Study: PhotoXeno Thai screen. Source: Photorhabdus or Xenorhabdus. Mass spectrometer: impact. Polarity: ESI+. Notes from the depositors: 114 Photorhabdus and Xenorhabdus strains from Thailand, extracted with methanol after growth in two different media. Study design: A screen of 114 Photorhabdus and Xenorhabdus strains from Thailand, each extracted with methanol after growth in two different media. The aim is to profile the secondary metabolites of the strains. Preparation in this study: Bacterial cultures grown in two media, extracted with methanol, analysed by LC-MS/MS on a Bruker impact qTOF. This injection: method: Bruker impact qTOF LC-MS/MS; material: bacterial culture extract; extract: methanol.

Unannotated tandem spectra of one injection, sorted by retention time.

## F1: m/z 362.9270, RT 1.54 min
98.095; 3 / 102.125; 4 / 110.070; 19 / 111.073; 4 / 116.069; 6 / 158.964; 100 / 175.034; 20 / 178.136; 3 / 223.156; 11 / 226.952; 29 / 298.116; 5

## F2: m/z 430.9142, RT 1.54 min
116.069; 4 / 141.985; 7 / 158.965; 37 / 159.996; 5 / 171.997; 4 / 175.034; 100 / 193.046; 3 / 226.952; 24 / 237.160; 11 / 264.130; 4 / 277.113; 3 / 287.045; 10 / 298.116; 3 / 305.056; 6 / 412.210; 3

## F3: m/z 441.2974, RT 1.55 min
116.069; 5 / 129.099; 3 / 160.034; 8 / 175.034; 86 / 176.038; 5 / 213.123; 22 / 214.045; 4 / 243.021; 3 / 287.043; 8 / 305.085; 3 / 309.083; 7 / 310.080; 4 / 313.073; 12 / 315.157; 8 / 327.036; 5 / 330.101; 4 / 330.142; 7 / 370.173; 6 / 371.173; 4 / 373.141; 7 / 410.130; 4 / 441.297; 100

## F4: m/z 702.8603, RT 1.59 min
175.034; 100 / 176.038; 7 / 249.062; 10 / 264.132; 3 / 327.078; 12 / 395.066; 4 / 396.113; 7 / 441.300; 4 / 479.123; 22 / 480.129; 3

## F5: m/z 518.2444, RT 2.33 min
105.065; 6 / 107.048; 5 / 116.070; 11 / 136.075; 16 / 155.081; 6 / 189.087; 3 / 203.066; 5 / 215.139; 7 / 261.123; 100 / 262.127; 14 / 286.104; 18 / 287.106; 3 / 304.114; 10 / 357.176; 5 / 375.188; 7 / 385.171; 12 / 403.182; 10

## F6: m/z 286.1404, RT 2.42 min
95.059; 5 / 97.967; 6 / 98.058; 6 / 99.054; 3 / 110.071; 16 / 114.091; 3 / 116.070; 100 / 120.080; 6 / 129.101; 8 / 130.065; 6 / 130.086; 4 / 143.117; 21 / 144.046; 4 / 148.061; 5 / 171.113; 4 / 173.092; 6 / 187.107; 5 / 221.092; 4

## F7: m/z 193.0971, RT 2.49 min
95.059; 7 / 98.059; 76 / 100.074; 32 / 106.064; 5 / 109.087; 3 / 110.070; 8 / 112.026; 6 / 124.111; 62 / 125.069; 4 / 125.114; 3 / 126.042; 3 / 126.078; 5 / 127.085; 5 / 137.070; 6 / 141.138; 20 / 152.107; 4 / 153.065; 18 / 154.073; 100 / 155.079; 6 / 169.133; 38 / 170.137; 4 / 180.102; 5

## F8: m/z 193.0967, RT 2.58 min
95.059; 3 / 97.039; 3 / 98.059; 70 / 100.074; 31 / 109.075; 4 / 110.069; 6 / 112.026; 6 / 124.111; 64 / 125.071; 3 / 126.041; 4 / 126.079; 5 / 127.086; 3 / 137.071; 10 / 141.138; 24 / 152.106; 4 / 153.065; 16 / 154.073; 100 / 155.078; 4 / 169.133; 36 / 180.102; 5

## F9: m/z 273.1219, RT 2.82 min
96.078; 3 / 101.068; 3 / 103.053; 8 / 105.067; 6 / 110.070; 34 / 112.074; 11 / 116.070; 3 / 120.054; 5 / 120.079; 100 / 121.084; 3 / 129.101; 3 / 130.065; 23 / 142.065; 3 / 231.114; 6 / 259.107; 7

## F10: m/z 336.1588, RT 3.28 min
103.019; 32 / 110.070; 20 / 120.080; 9 / 129.101; 6 / 130.064; 12 / 141.101; 43 / 144.101; 100 / 146.098; 7 / 148.043; 15 / 158.098; 8 / 160.076; 9 / 168.103; 7 / 169.098; 19 / 172.098; 7 / 189.123; 8 / 195.077; 6 / 215.104; 9 / 216.105; 17 / 233.131; 32 / 237.121; 7 / 297.055; 6 / 334.174; 9

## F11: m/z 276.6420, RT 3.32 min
95.056; 8 / 103.053; 8 / 105.069; 7 / 110.070; 100 / 111.073; 5 / 116.069; 16 / 120.055; 10 / 120.079; 29 / 128.069; 8 / 129.101; 9 / 130.064; 6 / 142.039; 5 / 154.097; 5 / 167.080; 7 / 183.149; 15 / 191.085; 19 / 192.093; 38 / 202.080; 7 / 203.083; 7 / 206.151; 17 / 220.089; 35 / 231.081; 6

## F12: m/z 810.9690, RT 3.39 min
126.054; 8 / 128.070; 12 / 138.054; 27 / 168.065; 20 / 170.081; 39 / 171.086; 3 / 186.075; 4 / 188.092; 100 / 189.096; 8 / 200.055; 4 / 204.086; 11 / 218.066; 14 / 405.150; 10 / 421.145; 22 / 422.150; 4 / 423.158; 7 / 608.228; 39 / 609.232; 15 / 810.969; 3

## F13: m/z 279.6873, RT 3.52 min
103.053; 9 / 106.065; 5 / 110.070; 7 / 115.053; 4 / 116.069; 6 / 120.080; 100 / 121.084; 5 / 129.102; 5 / 134.070; 4 / 136.076; 4 / 149.070; 11 / 186.092; 5 / 190.078; 4 / 191.086; 13 / 192.094; 28 / 193.097; 6 / 203.084; 9 / 204.091; 6 / 205.101; 4 / 206.152; 6 / 220.088; 32 / 221.091; 7

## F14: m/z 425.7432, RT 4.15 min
98.095; 4 / 110.071; 3 / 114.089; 4 / 116.070; 32 / 120.079; 6 / 129.102; 4 / 152.143; 3 / 166.061; 8 / 183.149; 40 / 184.153; 7 / 187.107; 5 / 211.144; 100 / 212.147; 72 / 213.123; 26 / 213.149; 9 / 214.128; 4 / 215.103; 5 / 215.136; 4 / 217.118; 23 / 265.154; 4 / 312.192; 13 / 385.281; 3

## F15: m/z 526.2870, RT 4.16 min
102.054; 4 / 110.070; 11 / 116.070; 26 / 120.080; 4 / 156.076; 4 / 187.107; 11 / 201.124; 4 / 211.145; 6 / 213.087; 3 / 213.123; 100 / 214.126; 13 / 215.102; 7 / 215.138; 6 / 229.118; 5 / 267.107; 3 / 298.142; 6 / 300.117; 3 / 314.171; 4 / 316.148; 5 / 340.132; 5 / 415.218; 3 / 523.286; 4

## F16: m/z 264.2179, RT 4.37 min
100.074; 4 / 114.090; 100 / 115.094; 9 / 142.086; 53 / 143.089; 5 / 150.129; 18 / 185.165; 20 / 196.133; 6 / 202.192; 14 / 213.159; 31 / 214.163; 4 / 262.097; 15

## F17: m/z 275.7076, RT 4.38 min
95.059; 6 / 112.086; 19 / 114.090; 100 / 115.093; 6 / 116.070; 4 / 120.080; 5 / 136.075; 3 / 142.086; 72 / 143.089; 6 / 185.165; 6 / 213.160; 24 / 225.171; 13 / 229.133; 6

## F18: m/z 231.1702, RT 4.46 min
95.049; 20 / 98.022; 100 / 98.094; 39 / 110.070; 21 / 112.086; 12 / 114.089; 20 / 115.052; 17 / 116.050; 13 / 116.068; 20 / 117.055; 14 / 118.053; 11 / 120.080; 15 / 121.075; 15 / 122.095; 12 / 125.070; 16 / 128.046; 12 / 130.065; 17 / 158.084; 12 / 167.059; 14 / 168.082; 15 / 168.103; 14 / 169.076; 13

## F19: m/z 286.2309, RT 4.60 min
114.090; 100 / 115.093; 6 / 142.086; 24 / 213.160; 5 / 227.187; 5 / 244.214; 13

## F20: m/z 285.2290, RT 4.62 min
100.074; 3 / 114.090; 100 / 115.094; 7 / 131.128; 5 / 141.113; 8 / 142.086; 61 / 143.089; 4 / 185.165; 13 / 213.160; 23 / 227.186; 13 / 244.213; 55 / 245.216; 7 / 285.229; 4

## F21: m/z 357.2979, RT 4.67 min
103.053; 3 / 116.070; 75 / 117.073; 4 / 120.080; 95 / 121.083; 7 / 213.123; 17 / 217.133; 100 / 218.137; 14 / 245.129; 18 / 246.133; 3 / 263.139; 18

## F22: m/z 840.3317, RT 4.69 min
116.069; 21 / 188.071; 17 / 205.097; 36 / 213.123; 100 / 214.127; 11 / 217.133; 14 / 230.112; 7 / 244.130; 14 / 245.128; 18 / 304.166; 14 / 326.206; 10 / 341.183; 19 / 348.155; 7 / 360.191; 7 / 415.148; 12 / 488.250; 34 / 489.246; 23 / 490.242; 9 / 534.286; 9 / 556.275; 11 / 609.286; 6 / 725.275; 8

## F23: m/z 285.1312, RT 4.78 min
103.054; 3 / 110.069; 4 / 114.090; 49 / 115.093; 5 / 116.070; 12 / 120.080; 6 / 128.106; 6 / 130.064; 100 / 131.068; 10 / 142.063; 4 / 142.086; 16 / 144.044; 4 / 192.092; 7 / 203.083; 3 / 220.088; 4 / 220.144; 6 / 221.092; 4 / 236.082; 22 / 237.089; 12 / 244.212; 9 / 266.129; 22 / 267.134; 3

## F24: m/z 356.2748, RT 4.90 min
116.070; 70 / 120.080; 9 / 129.101; 14 / 169.133; 7 / 171.114; 6 / 173.071; 8 / 197.129; 17 / 199.107; 11 / 201.123; 6 / 213.124; 100 / 214.127; 13 / 217.134; 58 / 245.129; 42 / 263.139; 12 / 280.166; 7 / 294.892; 7 / 296.198; 13 / 298.176; 40 / 299.180; 8 / 350.271; 27 / 354.239; 5 / 356.275; 79

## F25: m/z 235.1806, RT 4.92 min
96.079; 10 / 103.052; 19 / 105.068; 60 / 106.064; 32 / 107.070; 16 / 109.074; 12 / 110.070; 96 / 120.080; 100 / 123.090; 10 / 125.067; 11 / 128.048; 11 / 129.100; 10 / 130.064; 16 / 133.075; 14 / 138.055; 12 / 144.043; 42 / 144.079; 12 / 148.110; 14 / 167.059; 12 / 191.117; 12 / 193.076; 15 / 194.119; 23

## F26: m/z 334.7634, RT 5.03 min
95.059; 9 / 100.073; 4 / 101.041; 4 / 110.070; 5 / 112.086; 15 / 114.000; 7 / 114.090; 100 / 115.094; 7 / 116.069; 8 / 120.081; 4 / 127.057; 4 / 129.102; 3 / 130.085; 4 / 142.086; 30 / 143.027; 3 / 144.043; 4 / 150.130; 3 / 185.165; 7 / 189.036; 5 / 196.132; 6 / 213.159; 8 / 326.245; 5

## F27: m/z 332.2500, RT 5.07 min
95.059; 7 / 112.086; 37 / 114.090; 91 / 115.094; 6 / 116.070; 4 / 142.086; 100 / 143.089; 7 / 150.129; 5 / 185.165; 18 / 189.039; 4 / 196.133; 15 / 213.160; 34 / 214.163; 4 / 220.168; 14 / 225.171; 24 / 226.173; 4 / 227.176; 9 / 255.171; 7 / 276.710; 7 / 326.244; 42 / 327.247; 8 / 332.250; 4

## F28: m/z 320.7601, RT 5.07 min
100.074; 5 / 114.090; 94 / 115.094; 7 / 142.086; 82 / 143.089; 6 / 150.129; 64 / 164.127; 7 / 182.118; 3 / 185.165; 45 / 186.168; 5 / 196.133; 60 / 197.137; 7 / 202.191; 75 / 203.195; 8 / 213.160; 63 / 214.163; 8 / 220.168; 100 / 221.171; 5 / 227.176; 7 / 255.171; 5 / 276.710; 32 / 277.212; 11

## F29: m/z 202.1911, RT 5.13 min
95.088; 27 / 98.061; 36 / 99.063; 32 / 105.012; 69 / 107.050; 42 / 108.066; 40 / 110.071; 61 / 114.037; 36 / 116.975; 49 / 117.059; 34 / 118.063; 63 / 125.069; 74 / 128.058; 30 / 130.066; 81 / 131.046; 100 / 134.048; 33 / 143.074; 39 / 144.078; 34 / 151.084; 38 / 155.060; 36 / 156.080; 57 / 199.083; 56

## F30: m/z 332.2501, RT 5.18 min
112.086; 18 / 114.090; 91 / 115.094; 6 / 116.070; 4 / 131.128; 4 / 141.112; 7 / 142.085; 100 / 143.089; 6 / 171.149; 21 / 173.129; 7 / 185.165; 15 / 196.133; 7 / 199.144; 12 / 213.160; 24 / 220.169; 6 / 225.171; 12 / 227.181; 5 / 244.214; 26 / 255.170; 6 / 312.228; 13 / 326.244; 27 / 327.247; 5

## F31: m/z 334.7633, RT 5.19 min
112.086; 16 / 114.090; 90 / 115.094; 7 / 116.069; 5 / 134.071; 4 / 141.113; 9 / 142.086; 100 / 143.089; 7 / 171.149; 31 / 173.128; 8 / 185.164; 11 / 196.134; 6 / 199.144; 17 / 213.159; 21 / 220.168; 4 / 225.171; 9 / 227.183; 6 / 244.213; 29 / 245.217; 5 / 255.171; 6 / 312.229; 17 / 326.244; 20

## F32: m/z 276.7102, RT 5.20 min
95.084; 21 / 103.054; 10 / 105.070; 10 / 110.070; 16 / 114.000; 11 / 117.057; 11 / 118.065; 20 / 120.080; 16 / 129.101; 100 / 130.064; 27 / 132.011; 92 / 135.025; 22 / 143.060; 17 / 144.080; 13 / 162.036; 10 / 178.068; 14 / 191.087; 17 / 192.095; 14 / 203.084; 10 / 220.088; 25 / 249.069; 14 / 257.196; 12

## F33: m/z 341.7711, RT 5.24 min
100.074; 3 / 112.086; 4 / 114.090; 100 / 115.094; 6 / 141.113; 8 / 142.086; 95 / 143.089; 7 / 185.165; 23 / 196.133; 5 / 213.160; 33 / 214.163; 4 / 227.183; 6 / 244.213; 31 / 245.216; 4 / 255.170; 6 / 326.244; 28 / 327.247; 5 / 340.260; 5 / 341.771; 9

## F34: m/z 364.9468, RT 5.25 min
95.084; 4 / 109.100; 2 / 129.101; 17 / 130.104; 1 / 175.148; 1 / 240.170; 1 / 257.197; 5 / 278.248; 2 / 289.217; 2 / 294.892; 6 / 295.227; 3 / 296.259; 2 / 321.245; 1 / 353.268; 3 / 354.943; 1 / 355.276; 1 / 358.943; 27 / 359.276; 19 / 359.943; 2 / 360.946; 4 / 361.280; 4 / 364.946; 100

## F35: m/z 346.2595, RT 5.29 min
114.090; 69 / 115.093; 16 / 141.113; 10 / 142.086; 100 / 143.089; 26 / 153.101; 25 / 154.085; 12 / 181.097; 18 / 185.165; 37 / 186.168; 16 / 187.107; 29 / 199.108; 17 / 213.160; 45 / 214.163; 23 / 244.213; 30 / 245.216; 18 / 299.161; 11 / 326.244; 40 / 327.247; 42 / 342.272; 87 / 342.773; 46 / 344.181; 20

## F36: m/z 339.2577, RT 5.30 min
100.074; 3 / 100.111; 4 / 112.086; 4 / 114.090; 96 / 115.094; 6 / 141.113; 9 / 142.086; 100 / 143.089; 7 / 185.165; 27 / 186.168; 3 / 196.133; 5 / 213.160; 36 / 214.163; 4 / 227.182; 6 / 244.213; 33 / 245.216; 4 / 255.170; 8 / 326.244; 35 / 327.247; 6

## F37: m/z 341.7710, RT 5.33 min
100.111; 5 / 112.086; 5 / 114.090; 90 / 115.094; 6 / 141.113; 8 / 142.086; 100 / 143.089; 7 / 153.102; 4 / 185.165; 30 / 187.108; 6 / 196.133; 5 / 213.160; 35 / 214.163; 4 / 227.181; 5 / 244.213; 32 / 245.216; 4 / 255.170; 8 / 326.244; 35 / 327.247; 6 / 340.260; 6 / 341.771; 14

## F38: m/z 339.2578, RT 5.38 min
100.074; 4 / 100.111; 6 / 112.086; 6 / 114.090; 93 / 115.094; 6 / 128.106; 4 / 141.113; 9 / 142.086; 100 / 143.089; 8 / 156.102; 3 / 185.165; 30 / 186.168; 3 / 196.133; 4 / 213.160; 35 / 214.163; 5 / 227.180; 7 / 244.213; 32 / 245.216; 4 / 255.171; 7 / 326.244; 33 / 327.247; 7

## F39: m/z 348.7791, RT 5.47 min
100.111; 26 / 114.090; 100 / 115.094; 5 / 128.106; 39 / 141.113; 11 / 142.086; 98 / 143.089; 7 / 156.102; 33 / 185.165; 24 / 199.180; 13 / 210.149; 4 / 213.160; 29 / 214.162; 4 / 227.178; 20 / 244.213; 48 / 245.216; 5 / 255.170; 5 / 269.186; 5 / 326.244; 19 / 340.260; 26 / 341.263; 5 / 348.778; 18

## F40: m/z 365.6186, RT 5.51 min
95.084; 5 / 97.064; 3 / 97.100; 11 / 101.106; 4 / 121.100; 6 / 129.101; 78 / 130.104; 6 / 177.164; 4 / 213.161; 4 / 257.197; 24 / 269.701; 5 / 280.263; 6 / 289.216; 9 / 294.892; 30 / 295.226; 16 / 298.274; 12 / 321.245; 4 / 326.243; 7 / 353.939; 27 / 354.273; 18 / 359.947; 100 / 360.281; 37

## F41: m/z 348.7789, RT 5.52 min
100.111; 84 / 101.114; 6 / 114.090; 98 / 115.094; 6 / 128.106; 40 / 131.128; 4 / 141.113; 12 / 142.085; 100 / 143.089; 7 / 156.101; 31 / 185.165; 27 / 199.180; 12 / 213.160; 24 / 227.177; 27 / 228.180; 4 / 244.213; 50 / 245.215; 6 / 255.170; 9 / 326.243; 10 / 340.259; 40 / 341.262; 7 / 348.778; 18

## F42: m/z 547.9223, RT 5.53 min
116.069; 1 / 129.101; 8 / 213.124; 1 / 257.197; 3 / 298.273; 2 / 365.952; 1 / 385.293; 5 / 385.796; 1 / 386.297; 1 / 441.834; 1 / 483.875; 1 / 513.387; 1 / 538.919; 2 / 539.416; 2 / 539.913; 1 / 540.419; 1 / 540.916; 2 / 541.417; 1 / 541.919; 1 / 547.923; 100

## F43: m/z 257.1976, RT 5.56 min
95.085; 15 / 109.101; 11 / 111.042; 10 / 112.074; 8 / 115.086; 13 / 128.070; 14 / 129.054; 14 / 129.101; 74 / 130.085; 11 / 139.086; 10 / 148.111; 8 / 152.069; 9 / 152.106; 28 / 166.122; 16 / 180.066; 9 / 194.118; 100 / 195.121; 20 / 212.128; 40 / 213.132; 7 / 222.112; 14 / 240.172; 9 / 257.199; 31

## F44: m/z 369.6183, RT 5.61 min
95.084; 10 / 114.090; 39 / 129.101; 42 / 142.086; 100 / 171.149; 32 / 199.144; 16 / 202.191; 16 / 213.160; 17 / 227.175; 24 / 255.170; 14 / 257.197; 13 / 269.702; 15 / 271.226; 10 / 294.892; 12 / 312.228; 50 / 313.231; 10 / 326.244; 21 / 340.259; 22 / 363.947; 22 / 365.281; 9 / 365.951; 31 / 366.286; 19

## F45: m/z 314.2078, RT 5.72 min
96.080; 3 / 101.069; 18 / 110.096; 4 / 116.069; 4 / 120.080; 3 / 128.107; 13 / 129.102; 10 / 173.129; 100 / 174.131; 8 / 201.123; 6

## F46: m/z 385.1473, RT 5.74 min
95.059; 7 / 112.086; 22 / 114.090; 100 / 115.093; 5 / 142.085; 70 / 143.089; 4 / 150.129; 6 / 185.165; 13 / 196.133; 16 / 213.160; 15 / 220.168; 15 / 225.171; 8 / 227.175; 4 / 255.170; 10 / 276.710; 7 / 326.244; 28 / 327.247; 4 / 340.259; 4

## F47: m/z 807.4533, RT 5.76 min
129.101; 4 / 173.129; 43 / 201.123; 49 / 202.127; 5 / 213.122; 4 / 245.186; 100 / 246.189; 13 / 314.207; 34 / 315.211; 6 / 445.302; 57 / 446.306; 12 / 546.916; 8 / 547.414; 7 / 547.922; 4

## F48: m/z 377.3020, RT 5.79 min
114.090; 23 / 129.102; 5 / 142.086; 39 / 150.129; 14 / 185.165; 14 / 196.133; 30 / 197.136; 3 / 202.191; 50 / 203.194; 5 / 213.160; 22 / 220.168; 89 / 227.175; 7 / 255.170; 6 / 276.710; 100 / 277.211; 31 / 277.713; 6 / 326.244; 99 / 327.247; 18 / 333.252; 56 / 333.753; 22 / 334.255; 5 / 340.259; 6

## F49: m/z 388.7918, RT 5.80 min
112.086; 26 / 114.090; 54 / 142.085; 100 / 143.089; 7 / 171.149; 8 / 185.165; 15 / 196.133; 15 / 199.144; 5 / 213.160; 25 / 220.168; 27 / 225.171; 21 / 227.175; 15 / 255.170; 16 / 276.710; 32 / 277.211; 10 / 312.228; 10 / 326.244; 55 / 327.247; 10 / 333.252; 22 / 333.753; 8 / 340.259; 16 / 357.297; 4

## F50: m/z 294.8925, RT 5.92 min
95.084; 20 / 101.106; 8 / 105.068; 5 / 109.100; 8 / 119.085; 4 / 123.116; 9 / 129.101; 100 / 130.104; 9 / 147.115; 4 / 195.148; 5 / 222.161; 5 / 240.170; 5 / 257.197; 31 / 258.201; 4 / 285.191; 5 / 289.218; 13 / 294.893; 44

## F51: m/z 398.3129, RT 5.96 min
114.090; 64 / 115.094; 5 / 141.113; 5 / 142.086; 100 / 143.089; 7 / 185.165; 30 / 186.168; 3 / 196.133; 6 / 213.160; 36 / 214.163; 4 / 227.177; 6 / 244.213; 12 / 255.170; 17 / 292.237; 10 / 292.738; 3 / 326.244; 60 / 327.247; 11 / 340.260; 11 / 357.297; 20 / 358.300; 4 / 398.313; 11

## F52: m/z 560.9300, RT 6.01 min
116.070; 2 / 129.101; 8 / 213.123; 1 / 257.197; 4 / 289.120; 1 / 324.289; 2 / 326.243; 1 / 369.952; 1 / 385.293; 5 / 385.795; 2 / 398.312; 3 / 398.816; 1 / 441.832; 1 / 470.383; 1 / 513.390; 1 / 547.923; 2 / 551.925; 2 / 552.422; 2 / 553.923; 6 / 554.425; 4 / 554.926; 2 / 560.931; 100

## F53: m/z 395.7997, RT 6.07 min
100.111; 9 / 112.086; 17 / 114.090; 59 / 142.086; 100 / 143.089; 8 / 156.101; 5 / 185.165; 28 / 196.133; 10 / 213.160; 31 / 220.168; 13 / 227.176; 14 / 239.187; 12 / 244.213; 9 / 255.170; 13 / 276.710; 18 / 277.212; 6 / 292.237; 7 / 326.244; 69 / 327.247; 13 / 340.260; 28 / 340.761; 6 / 357.297; 11

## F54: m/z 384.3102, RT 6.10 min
100.111; 46 / 114.090; 19 / 129.101; 5 / 142.086; 32 / 150.129; 11 / 185.165; 11 / 196.133; 26 / 202.191; 5 / 213.160; 21 / 216.207; 45 / 217.210; 5 / 220.167; 89 / 227.175; 15 / 276.710; 100 / 277.211; 31 / 277.713; 7 / 283.718; 9 / 326.243; 89 / 327.247; 17 / 340.259; 66 / 340.761; 22 / 341.263; 6

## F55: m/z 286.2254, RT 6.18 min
95.084; 22 / 101.106; 9 / 105.068; 3 / 107.084; 3 / 109.100; 8 / 129.101; 100 / 130.104; 7 / 195.149; 4 / 205.133; 3 / 212.176; 4 / 222.159; 5 / 240.171; 6 / 257.197; 31 / 258.200; 5 / 275.208; 4

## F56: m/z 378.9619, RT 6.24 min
95.084; 4 / 129.101; 34 / 257.197; 8 / 294.892; 10 / 295.227; 6 / 363.284; 5 / 368.957; 26 / 369.291; 23 / 369.958; 5 / 372.959; 11 / 373.291; 9 / 374.961; 100 / 375.296; 89 / 375.965; 12 / 376.295; 4 / 376.780; 10 / 377.280; 6 / 378.962; 85

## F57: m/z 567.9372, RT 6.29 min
116.070; 58 / 129.102; 45 / 142.085; 18 / 147.075; 23 / 213.124; 32 / 215.137; 18 / 257.196; 18 / 283.202; 44 / 311.196; 24 / 355.186; 17 / 370.290; 23 / 378.283; 22 / 410.265; 23 / 547.924; 18 / 554.930; 100 / 555.434; 85 / 555.939; 17 / 560.931; 48 / 561.433; 40 / 561.938; 33 / 566.418; 17 / 567.938; 70

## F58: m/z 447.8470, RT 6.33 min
114.090; 30 / 142.086; 57 / 173.129; 16 / 185.165; 23 / 196.133; 7 / 201.123; 13 / 213.160; 34 / 214.163; 5 / 220.168; 5 / 225.171; 6 / 227.176; 7 / 245.186; 21 / 255.171; 8 / 276.710; 9 / 314.207; 5 / 326.244; 100 / 327.247; 19 / 333.253; 12 / 340.260; 8 / 389.794; 7 / 439.328; 12 / 447.848; 6

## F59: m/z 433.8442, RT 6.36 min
100.111; 13 / 114.091; 23 / 129.102; 25 / 142.085; 54 / 185.165; 16 / 196.133; 14 / 202.192; 47 / 213.160; 27 / 220.167; 43 / 227.176; 20 / 276.710; 77 / 277.211; 26 / 283.718; 19 / 312.228; 13 / 326.244; 81 / 327.246; 12 / 333.252; 100 / 333.753; 35 / 340.260; 33 / 389.794; 74 / 390.296; 33 / 390.797; 10

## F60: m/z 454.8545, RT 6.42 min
100.111; 52 / 114.090; 30 / 129.101; 11 / 142.086; 66 / 185.165; 30 / 196.134; 11 / 213.160; 49 / 220.168; 12 / 227.175; 18 / 246.218; 9 / 255.171; 10 / 276.710; 15 / 326.243; 100 / 327.247; 18 / 333.252; 19 / 340.259; 69 / 341.263; 17 / 348.778; 11 / 389.794; 12 / 439.328; 14 / 453.342; 13 / 454.857; 8

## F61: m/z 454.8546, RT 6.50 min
100.111; 8 / 114.090; 29 / 142.086; 64 / 143.089; 4 / 185.165; 21 / 196.133; 7 / 213.160; 30 / 214.163; 3 / 227.176; 9 / 244.213; 3 / 255.170; 15 / 326.244; 100 / 327.247; 18 / 340.260; 24 / 341.263; 3 / 348.779; 8 / 349.281; 4 / 357.297; 4 / 396.801; 5 / 439.328; 7 / 453.344; 6 / 454.854; 8

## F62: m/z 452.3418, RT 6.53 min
100.111; 8 / 114.090; 21 / 142.085; 40 / 143.088; 3 / 185.165; 22 / 186.168; 8 / 196.133; 4 / 213.160; 33 / 214.163; 15 / 227.176; 6 / 235.180; 9 / 236.184; 12 / 255.170; 8 / 326.244; 100 / 327.247; 96 / 328.249; 17 / 340.259; 17 / 348.778; 5 / 357.297; 3 / 439.326; 4

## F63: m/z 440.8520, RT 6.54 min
100.111; 35 / 129.102; 39 / 142.086; 32 / 173.128; 50 / 201.124; 38 / 202.192; 23 / 213.160; 26 / 216.206; 20 / 220.167; 37 / 227.176; 22 / 245.186; 70 / 276.710; 58 / 283.718; 41 / 326.244; 100 / 333.251; 53 / 333.753; 22 / 340.260; 72 / 374.290; 20 / 378.290; 26 / 396.801; 61 / 397.304; 28 / 439.325; 17
